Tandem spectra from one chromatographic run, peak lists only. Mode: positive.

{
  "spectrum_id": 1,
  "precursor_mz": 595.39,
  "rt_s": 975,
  "masses": [94.18,155.07,173.08,184.23,239.61,262.09,275.77,300.06,331.20,333.37,335.17,470.26,476.81,482.71,509.26,510.27,525.30,526.29,534.95,592.36,593.53,595.38],
  "heights": [2.50,2.50,2.50,2.76,2.65,2.24,2.19,2.34,3.02,2.86,2.24,4.21,2.39,2.24,3.12,3.64,2.45,2.71,2.45,2.29,2.60,100.00]
}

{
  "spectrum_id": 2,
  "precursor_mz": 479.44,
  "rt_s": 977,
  "masses": [115.06,125.11,153.08,220.66,222.41,225.14,227.15,308.79,321.33,371.23,383.29,390.07,421.36,423.37,441.29,461.43,462.43,462.66,463.42,476.79,477.42,479.44],
  "heights": [4.59,11.85,5.76,5.55,4.80,12.06,10.78,4.70,6.83,4.80,5.98,5.02,9.39,12.06,8.54,58.94,29.66,5.76,7.68,4.80,6.08,100.00]
}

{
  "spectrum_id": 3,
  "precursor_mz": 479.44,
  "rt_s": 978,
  "masses": [99.07,153.05,174.62,225.14,228.16,316.55,322.34,352.00,372.75,421.37,421.44,423.36,433.33,455.14,457.82,461.43,462.42,463.43,477.34,477.42,479.09,479.44],
  "heights": [6.68,7.27,8.14,29.52,7.56,6.83,8.00,7.42,6.98,10.17,7.85,8.87,8.72,7.27,6.83,52.49,26.88,18.02,14.69,14.54,7.27,100.00]
}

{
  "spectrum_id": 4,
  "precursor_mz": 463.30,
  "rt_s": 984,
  "masses": [75.00,111.04,116.51,118.92,127.04,171.06,199.09,216.00,253.02,274.90,275.41,293.02,294.87,310.82,337.16,377.20,378.20,379.20,393.23,407.35,420.07,463.30],
  "heights": [6.12,5.99,6.62,6.24,4.99,4.99,4.99,5.37,5.99,5.49,5.87,4.99,4.99,5.62,5.49,8.49,5.12,5.49,5.74,5.12,5.12,100.00]
}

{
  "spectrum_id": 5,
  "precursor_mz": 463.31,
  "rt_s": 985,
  "masses": [95.29,111.04,144.03,155.08,173.08,199.09,215.09,304.16,326.27,329.24,337.17,347.29,363.23,377.19,391.19,392.10,393.20,407.35,455.74,460.16,463.30,463.38],
  "heights": [6.46,5.11,4.69,5.73,8.02,5.73,5.42,4.90,4.38,5.21,6.87,4.48,4.90,11.35,4.79,4.27,4.48,5.42,4.48,4.27,100.00,4.58]
}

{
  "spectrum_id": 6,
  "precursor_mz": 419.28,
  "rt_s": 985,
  "masses": [57.24,59.81,60.99,111.05,129.88,149.31,156.06,165.11,171.06,187.07,194.12,229.72,263.14,293.13,294.13,319.21,376.84,408.38,410.85,417.27,419.28,419.35],
  "heights": [4.92,6.21,6.21,5.16,5.04,6.10,5.63,9.61,5.16,5.39,7.97,4.81,4.69,9.26,4.92,7.15,5.51,6.21,4.92,5.28,100.00,5.39]
}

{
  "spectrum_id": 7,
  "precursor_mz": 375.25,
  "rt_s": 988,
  "masses": [176.31,184.89,217.00,232.31,238.91,262.28,263.24,271.39,304.98,333.91,342.65,344.20,352.73,373.17,375.25,375.33],
  "heights": [11.72,8.48,8.08,7.68,9.30,8.89,7.68,7.88,7.68,7.68,8.48,10.10,9.70,14.55,100.00,8.69]
}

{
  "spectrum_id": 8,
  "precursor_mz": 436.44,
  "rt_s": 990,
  "masses": [80.48,115.95,171.15,175.15,181.21,197.22,209.89,223.93,283.28,285.29,301.29,301.58,302.29,315.31,339.34,340.35,357.35,358.36,359.36,375.37,413.42,416.49],
  "heights": [7.47,7.60,7.21,12.32,6.82,8.52,6.95,8.26,8.00,7.60,17.04,7.47,10.22,10.22,31.32,12.71,100.00,48.75,16.77,10.61,10.35,8.65]
}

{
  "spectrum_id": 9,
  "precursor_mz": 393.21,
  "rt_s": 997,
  "masses": [105.24,110.90,119.08,181.16,195.40,220.01,222.77,234.09,237.60,253.19,254.76,260.07,313.17,314.35,382.84,390.29,390.73,391.23,391.31,393.21,393.27,393.31],
  "heights": [4.59,5.51,5.82,4.59,4.69,4.69,4.80,6.53,5.61,4.39,4.80,4.80,4.49,6.43,4.59,18.26,5.10,4.69,9.28,100.00,7.35,5.92]
}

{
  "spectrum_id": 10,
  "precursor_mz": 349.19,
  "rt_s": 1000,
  "masses": [50.40,55.43,76.05,79.17,94.02,97.57,123.14,141.26,148.11,149.25,150.09,165.11,166.80,167.03,180.10,193.11,194.11,220.45,247.07,331.30,349.18,349.27],
  "heights": [3.68,4.06,5.19,4.43,4.24,3.78,4.43,4.24,5.19,3.87,4.72,8.30,3.78,4.90,4.24,4.53,18.96,5.00,3.68,5.57,100.00,5.57]
}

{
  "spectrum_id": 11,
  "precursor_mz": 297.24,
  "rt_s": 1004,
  "masses": [98.99,106.38,114.93,122.06,152.79,184.91,215.17,224.75,226.95,231.29,234.61,236.34,239.16,240.24,243.38,245.23,251.92,258.25,268.33,281.06,297.24,297.54],
  "heights": [6.61,6.76,6.76,6.46,8.51,6.90,8.37,8.22,12.48,7.78,7.34,7.93,6.46,7.49,7.20,7.34,6.76,7.05,6.46,7.34,100.00,7.78]
}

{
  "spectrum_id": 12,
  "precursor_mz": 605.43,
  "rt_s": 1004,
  "masses": [118.97,173.08,181.01,241.76,289.93,306.84,333.21,450.64,473.10,508.37,542.50,543.09,547.87,551.11,588.55,596.14,603.41,605.27,605.42],
  "heights": [9.34,11.46,8.49,9.55,8.07,11.89,7.86,8.49,7.43,11.68,8.70,8.92,8.28,8.70,8.07,8.70,15.92,8.70,100.00]
}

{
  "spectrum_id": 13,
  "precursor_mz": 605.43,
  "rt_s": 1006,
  "masses": [62.38,173.08,189.60,209.08,210.14,221.92,256.04,277.18,299.24,347.16,397.25,439.15,443.94,470.18,488.78,529.25,544.99,602.96,603.40,603.45,605.42,605.61],
  "heights": [8.46,10.10,5.05,5.32,6.00,5.18,5.73,5.46,5.32,6.41,5.05,5.59,5.05,5.05,4.78,5.59,5.87,6.00,10.50,6.00,100.00,5.73]
}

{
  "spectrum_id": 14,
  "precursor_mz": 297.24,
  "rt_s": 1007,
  "masses": [76.96,125.48,139.15,139.55,146.09,165.12,167.85,184.89,203.17,221.63,222.87,253.25,257.16,257.25,257.89,261.24,263.13,263.23,279.22,280.78,297.24,297.32],
  "heights": [3.98,3.98,3.88,5.27,4.72,5.00,4.81,4.90,4.07,4.63,4.63,5.36,5.00,4.53,4.16,5.27,4.90,3.88,4.44,4.35,100.00,3.79]
}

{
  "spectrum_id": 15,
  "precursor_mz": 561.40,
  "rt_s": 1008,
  "masses": [166.75,190.87,198.01,283.25,286.95,288.93,309.04,321.38,349.20,383.04,393.22,497.38,511.94,525.34,526.82,539.25,558.47,558.83,559.50,561.11,561.31,561.40],
  "heights": [5.50,4.71,4.22,3.92,3.92,4.32,3.83,4.02,4.02,3.43,4.42,4.61,4.02,4.02,5.99,3.73,4.51,3.53,5.69,6.48,4.91,100.00]
}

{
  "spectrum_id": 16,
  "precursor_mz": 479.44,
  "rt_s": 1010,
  "masses": [77.90,80.98,84.65,125.11,139.09,142.11,210.12,225.15,259.55,321.32,322.32,325.26,384.90,421.36,423.37,424.37,431.68,443.38,461.43,462.43,477.42,479.44],
  "heights": [8.12,7.98,6.58,12.74,8.40,8.26,6.58,15.82,7.14,7.56,7.42,6.45,6.72,17.93,10.36,8.12,9.52,7.00,65.14,15.12,8.40,100.00]
}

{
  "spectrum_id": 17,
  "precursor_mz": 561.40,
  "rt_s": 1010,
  "masses": [157.57,158.96,237.10,270.54,271.15,329.25,457.35,458.26,463.35,465.24,473.05,478.67,481.18,497.51,554.48,558.32,559.39,559.49,561.11,561.40],
  "heights": [6.54,6.71,7.07,7.95,7.95,7.78,6.89,7.07,6.71,7.78,7.42,8.48,6.18,8.31,6.18,6.36,6.36,6.54,11.13,100.00]
}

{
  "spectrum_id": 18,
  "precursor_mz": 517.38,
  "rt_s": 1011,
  "masses": [256.27,267.19,296.93,327.22,399.37,422.32,461.59,473.35,493.69,497.38,499.16,502.15,502.51,514.30,517.07,517.26,517.37,517.51],
  "heights": [10.38,6.63,7.65,7.31,8.00,5.95,10.71,6.63,9.36,7.65,8.84,6.12,6.46,7.48,9.19,5.95,100.00,7.65]
}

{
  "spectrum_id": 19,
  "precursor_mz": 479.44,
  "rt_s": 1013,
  "masses": [103.04,125.11,225.14,248.70,321.32,332.21,408.56,415.33,418.30,421.36,422.36,423.38,424.37,441.28,458.31,461.32,461.42,462.42,477.31,477.36,477.56,479.44],
  "heights": [2.37,3.80,4.99,2.42,3.04,3.18,2.47,2.71,2.75,3.18,5.32,3.80,3.04,3.37,2.56,3.23,18.52,7.69,2.47,2.80,2.61,100.00]
}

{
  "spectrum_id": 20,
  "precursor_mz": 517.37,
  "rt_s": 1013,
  "masses": [137.36,173.08,201.80,219.13,245.24,255.52,256.41,297.29,300.71,317.20,388.31,406.96,421.22,435.28,449.73,458.98,477.16,482.35,482.44,495.96,515.35,517.37],
  "heights": [4.39,5.36,4.50,4.50,6.65,4.39,6.22,4.29,4.61,4.61,5.25,5.04,5.47,4.82,4.71,5.04,4.61,4.93,4.71,6.00,4.29,100.00]
}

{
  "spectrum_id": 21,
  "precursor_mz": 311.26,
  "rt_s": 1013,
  "masses": [64.06,107.01,124.96,143.70,174.29,184.60,189.12,247.69,291.99,309.13,309.20,309.27,311.21,311.25,311.34],
  "heights": [6.75,7.12,9.31,8.58,9.67,9.31,9.12,7.30,7.48,16.06,38.33,6.93,15.70,100.00,7.30]
}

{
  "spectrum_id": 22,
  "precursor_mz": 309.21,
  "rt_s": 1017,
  "masses": [48.46,53.51,112.07,127.09,134.50,142.99,149.02,165.05,197.67,210.38,221.01,221.15,226.12,232.30,248.58,262.71,264.48,294.20,306.16,307.16,307.21,309.20],
  "heights": [1.50,1.42,1.48,1.48,1.42,1.48,3.31,4.05,1.48,1.59,1.56,2.57,1.72,1.53,1.48,1.67,2.00,1.48,1.42,2.82,2.98,100.00]
}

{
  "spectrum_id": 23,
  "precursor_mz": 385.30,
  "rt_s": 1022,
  "masses": [140.83,155.67,162.85,165.12,185.37,195.05,201.02,212.16,223.47,228.79,252.89,254.28,255.16,258.57,275.99,303.63,329.22,374.89,376.74,384.92,385.29,385.44],
  "heights": [2.81,3.92,2.88,2.81,3.03,4.81,4.21,3.18,3.18,3.55,2.88,2.88,4.21,3.18,3.25,3.48,2.96,3.33,3.48,3.55,100.00,2.96]
}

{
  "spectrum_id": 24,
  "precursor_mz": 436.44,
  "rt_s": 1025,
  "masses": [47.17,81.22,99.06,158.95,165.85,184.89,198.22,214.89,283.28,299.27,301.29,309.80,339.34,340.35,341.33,357.35,358.36,375.36,376.37,421.36,436.43,436.49],
  "heights": [9.11,10.60,13.20,9.11,10.03,9.67,9.11,9.67,15.25,10.22,20.45,10.03,37.35,18.96,10.03,100.00,57.81,16.54,11.34,9.48,30.86,9.48]
}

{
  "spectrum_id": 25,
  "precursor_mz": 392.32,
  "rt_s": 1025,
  "masses": [99.27,141.09,144.09,149.03,172.11,178.12,192.10,206.15,207.16,226.58,249.21,260.73,264.19,275.87,276.19,277.18,330.27,331.31,332.30,347.31,374.30,392.31],
  "heights": [19.10,18.70,18.30,25.61,19.92,31.71,19.10,19.10,23.17,22.77,20.32,22.36,21.14,20.73,60.55,19.10,21.14,23.17,20.73,19.51,25.61,100.00]
}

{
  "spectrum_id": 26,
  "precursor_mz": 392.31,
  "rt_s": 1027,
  "masses": [101.21,101.51,109.37,149.02,157.10,173.09,175.12,197.01,211.00,252.18,275.20,276.19,276.91,277.19,279.14,308.24,318.24,329.29,329.60,359.96,386.27,392.31],
  "heights": [18.93,16.87,17.29,20.58,23.05,18.93,23.05,20.17,17.29,21.81,17.70,35.79,17.29,20.98,20.58,20.98,18.10,17.29,23.05,18.52,19.75,100.00]
}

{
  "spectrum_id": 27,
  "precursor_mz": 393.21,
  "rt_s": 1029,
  "masses": [54.19,56.20,81.68,150.09,161.93,195.00,203.25,215.17,229.34,235.20,257.15,262.18,277.14,308.05,323.25,324.12,335.03,335.89,390.29,391.26,393.21,393.31],
  "heights": [4.03,3.94,4.11,4.20,4.81,5.51,4.64,4.03,4.55,5.16,4.37,5.95,4.46,5.16,4.03,4.37,4.81,4.11,7.79,4.03,100.00,5.95]
}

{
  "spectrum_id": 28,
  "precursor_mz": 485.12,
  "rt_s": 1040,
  "masses": [133.09,217.09,247.89,254.14,284.27,286.85,292.68,306.60,309.19,364.59,367.01,373.03,412.53,414.42,421.14,430.49,482.28,482.79,483.28,485.11,485.29,485.34],
  "heights": [2.02,2.27,2.27,2.39,2.27,2.06,2.18,2.06,2.02,2.14,2.10,2.22,2.14,2.22,2.18,2.22,3.58,3.58,3.34,100.00,2.27,2.06]
}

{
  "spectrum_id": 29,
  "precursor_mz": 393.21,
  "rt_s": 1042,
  "masses": [56.31,118.48,133.93,133.98,172.98,193.14,201.01,207.16,229.09,248.18,262.18,274.12,276.14,280.91,297.26,329.17,329.25,355.48,391.23,391.27,391.31,393.21],
  "heights": [7.06,5.76,7.06,8.50,6.05,5.91,5.91,6.20,6.05,5.91,14.55,7.50,6.92,6.20,7.50,8.50,5.76,5.62,5.62,5.47,8.79,100.00]
}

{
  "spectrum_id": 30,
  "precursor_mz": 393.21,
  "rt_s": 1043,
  "masses": [130.94,132.43,135.11,156.58,158.96,192.26,226.95,248.16,257.09,257.87,261.13,262.17,281.13,289.09,321.25,323.31,326.24,338.48,357.88,391.22,391.27,393.21],
  "heights": [7.93,10.12,9.12,9.72,8.14,8.73,8.53,12.10,10.12,7.74,8.73,9.92,9.52,8.14,8.73,8.93,8.53,8.53,8.53,9.12,7.74,100.00]
}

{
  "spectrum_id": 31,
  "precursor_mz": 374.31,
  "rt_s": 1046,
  "masses": [99.12,103.95,108.08,114.88,154.74,158.96,225.18,260.88,264.24,276.90,277.12,283.85,289.26,291.63,305.17,310.21,331.22,351.26,372.17,374.24,374.30,374.35],
  "heights": [4.15,4.68,4.25,5.11,4.68,5.21,4.79,4.47,5.21,4.15,4.68,5.00,4.25,4.90,5.64,5.11,5.00,6.17,4.25,4.57,100.00,13.72]
}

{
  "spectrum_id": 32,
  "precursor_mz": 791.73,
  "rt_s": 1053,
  "masses": [61.37,123.08,197.03,217.11,226.95,252.87,265.96,320.87,352.26,358.30,371.16,374.30,375.31,445.34,488.88,721.46,748.78,789.43,789.70,791.58,791.72,792.00],
  "heights": [8.61,8.05,10.11,8.43,15.54,9.17,11.61,8.05,9.74,9.17,8.05,27.54,15.36,9.92,9.17,8.61,8.61,8.99,9.36,10.11,100.00,8.24]
}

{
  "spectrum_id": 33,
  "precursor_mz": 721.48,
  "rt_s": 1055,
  "masses": [118.08,158.96,272.12,273.19,336.93,362.92,370.28,514.97,519.16,574.39,584.84,595.08,610.33,655.17,717.31,717.43,718.50,718.70,719.49,719.58,719.73,721.48],
  "heights": [9.81,8.39,8.18,7.57,8.39,14.32,8.80,7.77,8.59,8.39,10.43,8.18,8.18,9.81,8.18,9.41,8.39,8.39,13.90,8.39,9.41,100.00]
}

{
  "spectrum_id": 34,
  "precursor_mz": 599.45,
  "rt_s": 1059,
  "masses": [165.02,173.09,181.02,223.13,226.95,244.21,291.13,297.28,324.43,393.76,428.24,467.24,497.32,520.88,531.34,562.36,573.41,595.47,599.37,599.45,599.55,599.66],
  "heights": [13.32,7.61,6.74,6.40,14.36,6.74,6.57,7.79,7.61,7.09,7.96,8.48,7.79,8.13,7.61,9.17,9.00,8.83,20.94,100.00,8.48,7.09]
}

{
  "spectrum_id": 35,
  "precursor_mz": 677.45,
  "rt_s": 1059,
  "masses": [158.97,173.08,179.14,200.95,285.28,311.25,371.16,390.84,393.26,423.37,437.05,465.82,545.15,587.76,643.40,658.64,673.62,674.50,675.57,675.66,677.44,677.68],
  "heights": [13.35,11.45,8.40,8.20,7.64,7.64,14.70,7.64,8.20,8.59,9.92,7.82,7.82,7.82,7.64,7.44,7.25,8.59,7.06,12.98,100.00,9.16]
}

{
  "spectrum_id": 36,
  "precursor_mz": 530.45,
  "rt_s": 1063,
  "masses": [124.12,161.05,173.08,176.12,184.62,207.00,226.95,374.10,393.21,394.20,465.23,466.23,488.51,499.41,508.70,512.46,519.42,527.29,527.33,527.83,528.43,530.45],
  "heights": [60.74,55.71,48.10,63.28,54.44,53.17,88.62,62.01,58.25,50.63,68.36,68.36,65.82,51.90,49.37,100.00,60.74,58.25,62.01,58.25,83.54,49.37]
}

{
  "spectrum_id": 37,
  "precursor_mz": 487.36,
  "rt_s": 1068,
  "masses": [156.61,213.06,236.15,349.19,351.15,357.36,433.27,447.45,471.46,472.38,484.37,485.28,485.34,485.39,487.29,487.36,487.55],
  "heights": [8.08,7.48,11.11,8.89,9.30,8.48,8.48,8.28,8.08,9.09,7.88,12.73,12.73,8.48,8.69,100.00,5.25]
}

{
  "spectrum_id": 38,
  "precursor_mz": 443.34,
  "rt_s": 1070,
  "masses": [109.70,165.03,170.27,185.38,203.40,215.14,216.18,225.19,226.95,259.91,285.22,306.15,375.29,389.70,411.57,427.29,429.27,431.91,440.28,441.29,441.50,443.33],
  "heights": [4.66,5.32,5.21,4.66,5.32,5.10,5.32,4.43,5.54,5.87,5.54,5.10,4.88,5.32,4.99,4.54,4.77,4.43,9.53,24.61,4.43,100.00]
}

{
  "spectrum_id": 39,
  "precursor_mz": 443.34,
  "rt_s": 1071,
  "masses": [83.33,116.07,184.91,226.95,256.38,269.24,294.93,309.88,352.30,369.13,389.72,390.70,400.32,401.05,401.79,421.29,440.27,441.29,441.33,443.33,443.42,443.46],
  "heights": [6.26,5.40,5.89,6.26,7.86,6.01,6.38,5.15,5.40,5.52,7.24,5.64,6.01,5.15,5.40,5.77,6.01,11.16,6.13,100.00,7.36,6.63]
}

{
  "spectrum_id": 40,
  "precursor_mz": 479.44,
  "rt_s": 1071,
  "masses": [123.13,125.10,129.98,177.13,185.98,219.30,225.13,322.33,322.35,323.35,343.04,343.89,413.95,421.36,422.36,441.30,461.42,462.43,463.43,477.23,479.22,479.43],
  "heights": [11.48,8.52,14.07,7.78,8.70,10.74,13.71,11.85,9.63,9.08,7.97,8.52,8.33,15.00,7.78,13.51,33.89,10.00,8.52,21.30,8.52,100.00]
}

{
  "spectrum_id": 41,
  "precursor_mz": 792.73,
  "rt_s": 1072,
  "masses": [103.40,114.93,138.12,158.96,189.01,194.15,217.11,318.03,372.27,381.30,420.88,449.30,495.39,538.44,618.89,686.05,697.11,707.06,789.64,790.35,790.70,792.73],
  "heights": [13.12,11.66,11.95,11.37,12.24,11.37,13.70,12.24,18.66,11.08,12.24,14.29,13.70,11.95,11.37,14.29,14.58,12.83,11.08,11.08,19.53,100.00]
}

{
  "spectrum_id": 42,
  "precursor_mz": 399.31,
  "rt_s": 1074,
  "masses": [116.05,138.02,158.97,169.77,202.81,206.81,264.23,277.08,279.14,281.04,289.80,296.29,304.12,313.34,357.16,366.78,379.31,382.64,399.16,399.22,399.31,399.59],
  "heights": [7.10,6.76,6.59,6.59,7.45,6.93,6.93,9.70,6.76,6.41,6.41,7.28,6.76,7.45,9.19,6.93,6.93,7.45,6.59,7.45,100.00,6.59]
}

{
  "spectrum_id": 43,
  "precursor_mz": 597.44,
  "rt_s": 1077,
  "masses": [158.96,226.95,246.20,247.43,259.17,280.95,282.28,283.26,299.06,345.01,421.19,435.38,439.26,449.28,455.25,459.88,578.80,584.33,594.47,595.39,597.44,597.50],
  "heights": [8.02,7.55,7.23,7.86,6.13,7.23,8.81,6.45,7.70,7.39,6.76,6.45,9.59,8.49,8.81,8.18,6.45,8.33,8.02,6.60,100.00,17.76]
}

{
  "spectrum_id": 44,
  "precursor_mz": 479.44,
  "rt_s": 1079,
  "masses": [135.07,139.11,226.14,261.23,293.15,321.26,321.32,329.18,421.36,424.38,426.76,439.33,441.29,460.36,461.22,461.42,462.43,463.44,476.77,477.39,477.42,479.44],
  "heights": [6.52,5.85,6.52,5.98,6.52,7.31,15.69,7.05,16.36,5.98,7.45,7.71,10.24,5.98,8.38,31.52,14.62,6.38,5.98,7.58,7.98,100.00]
}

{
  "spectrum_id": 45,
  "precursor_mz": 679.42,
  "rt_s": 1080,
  "masses": [132.98,135.01,138.09,158.96,160.99,262.07,262.13,355.22,379.18,420.31,421.38,549.66,576.57,617.10,657.70,661.50,676.76,677.42,677.45,677.60,679.42,679.58],
  "heights": [6.41,9.30,9.14,8.33,6.41,6.89,7.53,6.89,7.37,8.01,7.21,8.50,6.73,6.57,7.53,7.53,7.86,7.05,13.62,12.34,100.00,9.14]
}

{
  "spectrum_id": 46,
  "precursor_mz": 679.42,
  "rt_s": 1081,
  "masses": [152.14,158.96,186.12,200.96,226.95,265.97,297.16,311.93,355.06,362.93,422.38,582.73,633.86,648.05,658.42,671.48,675.62,677.42,677.67,679.25,679.42,679.56],
  "heights": [3.67,3.74,3.36,3.52,6.11,3.74,3.97,3.67,3.82,4.43,3.44,3.36,3.59,4.20,4.66,3.36,3.90,5.27,5.19,6.41,100.00,9.86]
}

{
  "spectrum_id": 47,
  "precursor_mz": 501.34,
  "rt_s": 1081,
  "masses": [119.08,146.73,151.02,152.41,154.27,173.08,225.09,226.95,227.95,257.12,266.95,267.17,334.35,435.99,437.23,437.26,442.29,490.43,499.37,500.98,501.24,501.34],
  "heights": [8.80,7.07,9.14,8.28,9.31,8.80,7.42,25.51,16.55,7.76,7.42,7.59,8.97,7.59,7.24,7.07,7.59,7.42,13.28,7.76,7.24,100.00]
}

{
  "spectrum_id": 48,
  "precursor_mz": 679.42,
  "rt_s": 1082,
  "masses": [108.37,138.14,146.12,147.09,173.07,217.10,299.20,374.30,414.11,588.17,612.43,639.60,643.21,663.45,675.64,676.46,676.53,676.66,677.44,677.63,679.42,679.58],
  "heights": [6.23,6.60,10.52,6.11,6.11,6.85,5.99,7.70,6.85,7.21,6.11,6.48,7.21,9.53,9.66,6.97,9.41,7.21,19.56,6.60,100.00,7.34]
}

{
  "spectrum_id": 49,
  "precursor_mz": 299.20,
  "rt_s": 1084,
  "masses": [56.03,67.29,95.40,97.43,98.87,110.27,131.20,136.92,139.11,162.91,171.57,184.89,229.09,239.15,240.25,267.80,272.46,283.29,292.50,297.11,298.96,299.20],
  "heights": [5.90,6.28,7.31,6.79,5.13,5.64,5.64,5.90,5.51,8.84,7.56,6.02,5.64,6.67,5.64,6.28,5.64,5.51,5.64,7.05,5.51,100.00]
}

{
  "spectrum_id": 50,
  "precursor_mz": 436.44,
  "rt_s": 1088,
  "masses": [74.10,97.05,149.03,155.12,283.28,301.29,302.30,315.31,339.34,340.35,357.23,357.35,358.36,359.36,371.16,375.36,395.40,399.42,413.41,414.44,421.36,436.43],
  "heights": [6.89,10.44,6.37,8.14,11.38,12.63,7.20,9.08,21.40,6.47,6.47,100.00,45.92,15.76,9.50,9.60,9.81,6.26,10.96,10.75,7.93,19.73]
}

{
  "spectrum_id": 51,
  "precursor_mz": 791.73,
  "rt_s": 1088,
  "masses": [102.67,124.99,162.99,210.19,230.04,274.76,285.01,377.28,379.29,386.87,401.97,417.91,482.38,548.34,658.48,682.78,741.69,746.77,789.41,789.69,791.72,792.03],
  "heights": [5.92,5.38,5.92,5.79,5.38,5.79,5.65,6.19,5.79,5.11,5.92,5.11,4.98,5.79,5.11,5.11,4.98,5.38,6.06,8.61,100.00,5.38]
}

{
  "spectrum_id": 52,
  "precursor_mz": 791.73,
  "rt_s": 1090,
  "masses": [125.63,148.14,161.05,169.97,200.95,244.93,293.16,315.65,378.24,442.91,452.23,455.31,479.44,527.54,631.54,671.61,772.74,775.69,788.69,789.26,789.70,791.72],
  "heights": [3.93,5.27,4.89,4.03,4.41,5.27,4.22,5.37,4.41,4.32,4.12,6.42,4.03,4.41,4.03,4.32,4.03,4.22,5.37,4.03,4.89,100.00]
}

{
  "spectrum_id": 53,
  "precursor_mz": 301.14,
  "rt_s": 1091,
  "masses": [80.24,119.52,123.70,128.00,152.15,185.10,186.01,193.31,210.95,235.02,240.23,245.03,245.14,265.25,272.49,273.59,283.17,299.15,301.14],
  "heights": [32.03,33.59,42.19,30.47,40.62,32.03,32.03,36.72,32.03,34.38,35.16,28.91,33.59,32.03,29.69,28.91,83.59,42.97,100.00]
}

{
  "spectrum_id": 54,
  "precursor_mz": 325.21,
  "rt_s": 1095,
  "masses": [47.43,89.64,111.78,132.05,137.06,152.15,173.08,189.32,253.06,261.89,265.09,265.25,267.26,274.10,283.17,285.27,285.30,286.29,287.95,303.28,325.21,325.35],
  "heights": [7.23,5.73,5.87,6.27,6.41,6.14,10.64,6.00,6.96,6.41,6.00,7.50,6.00,6.55,7.50,6.14,5.87,6.27,7.37,12.28,100.00,8.87]
}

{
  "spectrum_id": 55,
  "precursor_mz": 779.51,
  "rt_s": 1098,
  "masses": [118.12,158.96,173.07,184.07,217.09,246.22,282.26,332.24,352.91,364.28,389.39,446.80,540.00,578.97,727.68,734.14,775.50,777.10,777.49,777.58,779.51,779.67],
  "heights": [11.54,8.91,9.11,8.70,9.31,9.11,9.92,8.30,9.52,8.70,12.76,8.10,8.50,10.93,8.30,8.91,8.30,8.91,12.15,13.56,100.00,8.91]
}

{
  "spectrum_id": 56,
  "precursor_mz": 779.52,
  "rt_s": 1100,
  "masses": [101.07,119.13,147.03,201.96,226.96,256.95,262.18,302.21,339.32,340.56,374.02,427.24,456.83,539.36,642.08,758.65,762.74,765.64,776.50,776.71,779.42,779.51],
  "heights": [11.59,9.34,7.61,10.03,8.48,9.17,7.79,7.44,7.27,9.34,7.61,7.44,8.13,7.61,7.44,7.44,8.31,7.44,7.61,7.44,7.27,100.00]
}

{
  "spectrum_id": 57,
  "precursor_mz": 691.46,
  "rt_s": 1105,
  "masses": [175.02,215.05,226.95,236.94,401.94,417.92,427.27,439.20,455.31,460.42,539.27,549.96,624.75,654.06,658.38,671.64,689.39,689.45,689.50,689.64,691.46,691.64],
  "heights": [5.34,5.70,19.90,6.07,6.19,5.34,5.46,6.92,5.34,6.07,5.34,5.58,5.34,5.34,5.34,8.74,6.43,12.62,11.65,14.56,100.00,16.50]
}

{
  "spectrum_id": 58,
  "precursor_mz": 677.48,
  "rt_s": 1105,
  "masses": [184.91,197.97,209.01,217.11,235.15,240.14,252.88,339.16,340.35,371.16,376.33,393.06,404.92,446.86,533.56,617.58,660.57,660.62,675.62,675.66,677.49,677.62],
  "heights": [5.83,5.97,6.81,5.97,7.50,5.83,6.25,7.09,6.11,6.67,5.97,6.25,6.39,6.11,6.25,5.97,6.11,7.36,8.75,14.03,100.00,8.20]
}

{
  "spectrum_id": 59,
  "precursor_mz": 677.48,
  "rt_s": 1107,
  "masses": [59.49,125.10,158.96,226.95,261.14,265.96,266.97,283.27,325.29,330.25,339.22,467.94,469.93,508.94,585.85,654.85,658.64,660.62,673.98,675.48,675.65,677.48],
  "heights": [4.56,4.87,4.46,6.32,4.77,4.56,4.87,4.77,4.77,5.08,4.56,4.97,4.66,5.80,4.66,4.66,6.95,6.32,5.49,6.95,14.71,100.00]
}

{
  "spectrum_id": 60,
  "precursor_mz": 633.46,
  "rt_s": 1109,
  "masses": [158.96,174.08,226.18,226.95,227.96,269.02,270.01,280.88,301.14,362.93,364.93,399.20,430.90,469.36,488.76,498.89,525.30,595.42,614.56,630.54,633.45,633.58],
  "heights": [8.89,5.80,5.57,12.32,6.04,6.16,5.69,6.40,6.16,6.76,5.33,5.57,10.78,4.98,5.45,7.82,5.69,6.16,5.09,5.21,100.00,7.35]
}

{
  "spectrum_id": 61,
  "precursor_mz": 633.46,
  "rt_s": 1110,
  "masses": [49.30,158.96,186.72,218.19,226.95,283.03,326.88,340.40,344.38,399.97,430.91,468.14,471.61,489.42,510.15,517.18,550.48,573.50,630.37,631.41,633.45,633.58],
  "heights": [4.68,9.44,5.45,3.64,6.23,4.33,4.07,3.64,3.81,3.64,10.65,5.11,3.46,5.11,3.90,4.33,3.55,3.46,3.90,5.19,100.00,5.11]
}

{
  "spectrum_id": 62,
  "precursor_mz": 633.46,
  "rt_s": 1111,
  "masses": [158.96,163.71,166.98,226.95,227.95,261.13,265.96,269.01,361.27,362.93,410.84,430.91,498.90,499.90,563.42,569.31,574.61,630.45,631.46,631.55,633.10,633.45],
  "heights": [7.03,6.35,5.94,7.57,5.81,7.16,5.81,6.08,7.30,22.71,6.76,17.97,10.00,11.76,6.08,11.49,6.22,6.08,8.92,5.94,5.94,100.00]
}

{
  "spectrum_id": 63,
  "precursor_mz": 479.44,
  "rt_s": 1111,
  "masses": [103.05,107.15,125.11,153.05,233.44,246.17,271.43,314.09,321.32,345.23,356.02,418.48,421.36,422.36,441.13,441.30,461.42,462.43,463.42,477.43,479.36,479.44],
  "heights": [8.87,10.28,10.49,8.87,9.88,8.87,10.08,10.69,22.58,9.07,10.49,9.88,23.39,21.97,8.67,23.58,49.80,30.25,10.89,15.12,16.74,100.00]
}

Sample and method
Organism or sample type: Peltigera hymenina (lichen)
MS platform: maXis
Method: UHPLC C18, Maxis Q-TOF, positive ESI
Material: lichen surface scrape
Extract: 50:50 acetonitrile/water
Project: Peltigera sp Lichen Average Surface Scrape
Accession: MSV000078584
